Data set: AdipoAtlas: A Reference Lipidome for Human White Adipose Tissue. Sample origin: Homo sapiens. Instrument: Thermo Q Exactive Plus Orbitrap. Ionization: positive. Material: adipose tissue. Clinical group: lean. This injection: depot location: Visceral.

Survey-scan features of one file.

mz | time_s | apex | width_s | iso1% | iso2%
538.520 | 45 | 2.0e6 | 4 | - | -
458.348 | 45 | 2.0e6 | 3 | - | -
638.572 | 45 | 2.0e6 | 5 | - | -
330.264 | 45 | 2.0e6 | 3 | - | -
349.295 | 45 | 1.9e6 | 3 | - | -
902.818 | 45 | 1.9e6 | 5 | 91 | -
310.311 | 45 | 1.8e6 | 3 | - | -
211.169 | 45 | 1.8e6 | 3 | - | -
408.369 | 45 | 1.7e6 | 5 | - | -
850.787 | 45 | 1.7e6 | 5 | - | -
363.311 | 45 | 1.7e6 | 3 | - | -
518.300 | 45 | 1.7e6 | 3 | - | -
209.074 | 45 | 1.7e6 | 3 | - | -
164.040 | 45 | 1.6e6 | 3 | - | -
252.217 | 45 | 1.6e6 | 4 | - | -
287.076 | 45 | 1.6e6 | 4 | - | -
270.243 | 45 | 1.5e6 | 4 | - | -
351.243 | 45 | 1.5e6 | 3 | - | -
900.802 | 45 | 1.5e6 | 4 | - | -
872.770 | 45 | 1.5e6 | 4 | - | -
554.390 | 45 | 1.4e6 | 3 | - | -
467.378 | 45 | 1.4e6 | 3 | - | -
296.259 | 45 | 1.4e6 | 5 | - | -
354.300 | 45 | 1.4e6 | 3 | - | -
221.074 | 45 | 1.4e6 | 3 | - | -
167.107 | 45 | 1.3e6 | 4 | - | -
335.279 | 45 | 1.3e6 | 3 | - | -
641.582 | 45 | 1.3e6 | 5 | - | -
611.544 | 45 | 1.3e6 | 5 | - | -
200.005 | 45 | 1.3e6 | 3 | - | -
256.264 | 45 | 1.2e6 | 4 | - | -
309.227 | 45 | 1.2e6 | 5 | - | -
244.191 | 45 | 1.2e6 | 5 | - | -
296.243 | 45 | 1.1e6 | 5 | - | -
284.295 | 45 | 1.1e6 | 4 | - | -
155.107 | 45 | 1.1e6 | 4 | - | -
201.074 | 45 | 1.1e6 | 3 | - | -
227.212 | 45 | 1.1e6 | 3 | - | -
244.227 | 45 | 1.1e6 | 4 | - | -
200.201 | 45 | 1.0e6 | 4 | - | -
211.133 | 45 | 1.0e6 | 10 | - | -
193.159 | 45 | 1.0e6 | 4 | - | -
244.206 | 45 | 9.8e5 | 3 | - | -
441.788 | 45 | 9.4e5 | 4 | - | -
245.115 | 45 | 9.4e5 | 3 | - | -
200.165 | 45 | 8.9e5 | 5 | - | -
303.232 | 45 | 8.5e5 | 3 | - | -
217.162 | 45 | 8.5e5 | 3 | - | -
184.170 | 45 | 8.4e5 | 4 | - | -
225.160 | 45 | 8.3e5 | 2 | - | -
169.122 | 45 | 8.3e5 | 4 | - | -
342.300 | 45 | 8.1e5 | 7 | - | -
256.227 | 45 | 8.0e5 | 2 | - | -
153.091 | 45 | 7.9e5 | 7 | - | -
371.277 | 45 | 7.8e5 | 4 | - | -
273.131 | 45 | 7.4e5 | 5 | - | -
250.178 | 45 | 7.1e5 | 3 | - | -
251.164 | 45 | 7.1e5 | 6 | - | -
445.971 | 45 | 6.6e5 | 6 | - | -
258.207 | 45 | 5.6e5 | 3 | - | -
583.377 | 45 | 5.5e5 | 3 | - | -
794.723 | 45 | 5.5e5 | 3 | - | -
310.274 | 46 | 2.9e6 | 4 | - | -
502.374 | 46 | 2.9e6 | 3 | 39 | -
245.100 | 46 | 2.2e6 | 3 | - | -
216.196 | 46 | 2.0e6 | 4 | - | -
384.772 | 46 | 1.9e6 | 7 | 33 | -
598.416 | 46 | 1.7e6 | 6 | - | -
636.556 | 46 | 1.7e6 | 5 | - | -
288.253 | 46 | 1.2e6 | 5 | - | -
225.149 | 46 | 1.0e6 | 4 | - | -
401.287 | 46 | 1.0e6 | 4 | - | -
326.306 | 46 | 9.9e5 | 3 | - | -
300.199 | 46 | 9.2e5 | 4 | - | -
340.285 | 46 | 9.2e5 | 4 | - | -
237.133 | 46 | 9.1e5 | 4 | - | -
216.113 | 46 | 7.9e5 | 4 | - | -
350.305 | 46 | 7.1e5 | 3 | - | -
638.448 | 46 | 6.7e5 | 6 | - | -
443.298 | 46 | 3.6e6 | 4 | - | -
659.398 | 46 | 3.5e6 | 2 | - | -
582.458 | 46 | 3.3e6 | 3 | - | -
193.144 | 46 | 3.3e6 | 5 | - | -
330.300 | 46 | 3.1e6 | 4 | - | -
415.303 | 46 | 2.7e6 | 3 | - | -
460.269 | 46 | 2.5e6 | 4 | - | -
346.223 | 46 | 2.4e6 | 8 | - | -
726.495 | 46 | 2.3e6 | 4 | 42 | -
485.359 | 46 | 2.2e6 | 7 | - | -
610.416 | 46 | 2.1e6 | 4 | - | -
429.319 | 46 | 2.1e6 | 3 | - | -
443.335 | 46 | 2.0e6 | 4 | - | -
547.281 | 46 | 2.0e6 | 6 | 37 | -
445.314 | 46 | 1.9e6 | 2 | - | -
554.463 | 46 | 1.8e6 | 4 | - | -
215.126 | 46 | 1.6e6 | 5 | - | -
509.468 | 46 | 1.6e6 | 3 | - | -
437.194 | 46 | 1.5e6 | 3 | - | -
642.442 | 46 | 1.5e6 | 3 | - | -
568.479 | 46 | 1.4e6 | 4 | - | -
510.437 | 46 | 1.4e6 | 3 | - | -
273.167 | 46 | 1.4e6 | 5 | - | -
524.453 | 46 | 1.4e6 | 4 | - | -
608.473 | 46 | 1.1e6 | 3 | - | -
268.264 | 46 | 1.1e6 | 6 | - | -
682.474 | 46 | 1.0e6 | 6 | - | -
193.097 | 46 | 1.0e6 | 6 | - | -
171.149 | 46 | 1.0e6 | 5 | - | -
566.390 | 46 | 1.0e6 | 3 | - | -
328.285 | 46 | 9.7e5 | 6 | - | -
498.364 | 46 | 9.1e5 | 4 | - | -
254.160 | 46 | 9.0e5 | 9 | - | -
393.321 | 46 | 8.6e5 | 4 | - | -
212.165 | 46 | 8.2e5 | 8 | - | -
656.531 | 46 | 7.7e5 | 4 | - | -
546.400 | 47 | 3.6e6 | 5 | 31 | -
626.484 | 47 | 1.8e6 | 6 | - | -
612.505 | 47 | 1.1e6 | 3 | - | -
437.374 | 47 | 9.0e5 | 6 | - | -
608.525 | 47 | 7.8e5 | 4 | - | -
355.213 | 48 | 2.1e6 | 6 | - | -
532.384 | 48 | 1.4e6 | 5 | - | -
226.165 | 48 | 2.1e6 | 7 | - | -
357.231 | 48 | 1.7e6 | 5 | - | -
189.053 | 48 | 1.5e6 | 4 | - | -
231.120 | 48 | 1.4e6 | 6 | - | -
528.438 | 48 | 7.1e5 | 4 | - | -
167.129 | 49 | 1.0e6 | 3 | - | -
256.851 | 49 | 9.0e5 | 5 | - | -
559.401 | 49 | 6.7e5 | 5 | - | -
654.443 | 50 | 3.2e6 | 7 | 37 | -
159.124 | 50 | 3.2e6 | 6 | - | -
270.191 | 50 | 3.2e6 | 3 | - | -
650.379 | 50 | 3.1e6 | 3 | 39 | -
540.448 | 50 | 2.8e6 | 6 | - | -
806.563 | 50 | 2.8e6 | 3 | 37 | -
249.065 | 50 | 2.8e6 | 4 | - | -
626.499 | 50 | 2.4e6 | 5 | 39 | -
584.474 | 50 | 2.4e6 | 3 | 40 | -
445.392 | 50 | 2.3e6 | 3 | - | -
670.510 | 50 | 2.3e6 | 3 | 49 | -
243.183 | 50 | 2.2e6 | 3 | 30 | -
384.322 | 50 | 1.9e6 | 5 | - | -
342.212 | 50 | 1.8e6 | 4 | - | -
206.139 | 50 | 1.8e6 | 3 | - | -
770.526 | 50 | 1.7e6 | 3 | 57 | -
211.013 | 50 | 1.6e6 | 7 | - | -
253.165 | 50 | 1.5e6 | 3 | - | -
576.411 | 50 | 1.5e6 | 3 | - | -
696.526 | 50 | 1.5e6 | 3 | - | -
339.290 | 50 | 1.5e6 | 3 | - | -
598.292 | 50 | 1.1e6 | 3 | - | -
862.626 | 50 | 1.1e6 | 3 | 75 | -
598.489 | 50 | 1.1e6 | 2 | - | -
174.082 | 50 | 1.1e6 | 4 | - | -
581.414 | 50 | 1.0e6 | 3 | - | -
504.441 | 50 | 9.6e5 | 3 | - | -
542.391 | 50 | 9.5e5 | 4 | - | -
544.433 | 50 | 9.4e5 | 2 | - | -
463.398 | 50 | 9.1e5 | 8 | - | -
316.239 | 50 | 8.6e5 | 6 | - | -
380.210 | 50 | 8.2e5 | 3 | - | -
337.274 | 50 | 8.0e5 | 4 | - | -
195.118 | 50 | 7.7e5 | 3 | - | -
235.118 | 50 | 7.7e5 | 4 | - | -
700.572 | 50 | 7.4e5 | 6 | - | -
627.488 | 50 | 7.2e5 | 5 | - | -
686.541 | 50 | 7.2e5 | 5 | - | -
810.682 | 50 | 6.9e5 | 4 | - | -
328.197 | 50 | 6.7e5 | 4 | - | -
412.218 | 50 | 6.7e5 | 3 | - | -
595.430 | 50 | 6.5e5 | 4 | - | -
784.666 | 50 | 6.0e5 | 6 | - | -
284.237 | 50 | 5.3e5 | 6 | - | -
189.124 | 50 | 5.2e5 | 3 | - | -
372.322 | 50 | 5.2e5 | 7 | - | -
286.274 | 51 | 3.0e6 | 3 | - | -
218.108 | 51 | 2.7e6 | 4 | - | -
197.127 | 51 | 1.8e6 | 3 | - | -
293.091 | 51 | 1.7e6 | 3 | - | -
202.994 | 51 | 1.3e6 | 7 | - | -
181.072 | 51 | 1.1e6 | 6 | - | -
456.244 | 51 | 1.1e6 | 3 | - | -
195.127 | 51 | 1.1e6 | 3 | - | -
177.981 | 51 | 9.1e5 | 10 | - | -
798.557 | 51 | 7.5e5 | 3 | - | -
517.390 | 51 | 6.4e5 | 4 | - | -
191.180 | 51 | 6.2e5 | 3 | - | -
204.113 | 51 | 6.1e5 | 4 | - | -
197.129 | 51 | 6.1e5 | 7 | - | -
185.117 | 51 | 4.9e5 | 3 | - | -
189.081 | 51 | 4.9e5 | 3 | - | -
242.175 | 51 | 4.9e5 | 6 | - | -
196.154 | 51 | 6.9e5 | 6 | - | -
539.905 | 51 | 5.8e5 | 4 | - | -
370.355 | 52 | 1.5e6 | 5 | - | -
163.098 | 52 | 3.4e6 | 2 | - | -
218.129 | 53 | 2.6e6 | 2 | - | -
634.453 | 53 | 2.6e6 | 2 | 41 | -
342.254 | 53 | 2.5e6 | 2 | 25 | -
